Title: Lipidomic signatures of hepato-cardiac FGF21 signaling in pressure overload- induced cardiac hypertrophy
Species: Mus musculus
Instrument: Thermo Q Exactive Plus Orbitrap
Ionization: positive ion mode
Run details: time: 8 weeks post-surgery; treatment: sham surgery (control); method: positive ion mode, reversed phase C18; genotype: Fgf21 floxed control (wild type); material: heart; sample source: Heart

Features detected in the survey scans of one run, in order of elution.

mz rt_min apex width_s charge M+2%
298.2125 17.44 6.1e5 21 - -
171.1130 17.47 6.4e5 11 - -
162.1126 17.50 1.5e6 18 - -
243.1857 17.50 7.7e5 48 - -
154.0865 17.53 1.1e6 356 - -
291.2373 17.56 7.4e5 19 - -
305.2450 17.56 6.9e5 27 - -
183.1573 17.59 6.7e5 39 - -
293.2461 17.59 6.2e5 16 - -
157.0974 17.62 5.9e5 26 - -
236.1397 17.65 7.2e5 21 - -
396.3323 17.71 7.7e5 25 - -
202.1077 17.71 6.5e5 25 - -
162.1125 17.74 1.5e6 9 - -
193.1612 17.82 7.3e5 34 - -
209.1762 17.85 7.6e5 130 - -
168.1215 17.85 7.2e5 30 - -
162.1126 17.88 1.6e6 9 - -
313.2121 17.94 9.2e5 21 - -
263.1391 17.94 7.2e5 43 - -
264.2151 17.97 7.3e5 60 - -
305.2450 17.97 6.9e5 19 - -
155.1545 18.00 7.1e5 65 - -
162.1123 18.03 1.5e6 9 - -
173.1077 18.03 8.6e5 160 - -
482.4057 18.03 7.3e5 27 - -
280.2212 18.06 7.9e5 83 - -
197.1844 18.09 7.4e5 28 - -
279.1816 18.12 7.3e5 27 - -
335.2917 18.12 6.4e5 18 - -
280.2381 18.12 6.1e5 11 - -
558.4027 18.21 8.5e5 21 - -
295.2492 18.24 8.1e5 74 - -
170.1371 18.27 8.9e5 176 - -
168.1022 18.30 1.1e6 386 - -
209.1762 18.33 7.0e5 11 - -
236.1949 18.33 6.9e5 19 - -
330.2652 18.33 6.0e5 14 - -
297.1809 18.36 1.8e6 350 - -
163.1312 18.36 1.3e6 351 - -
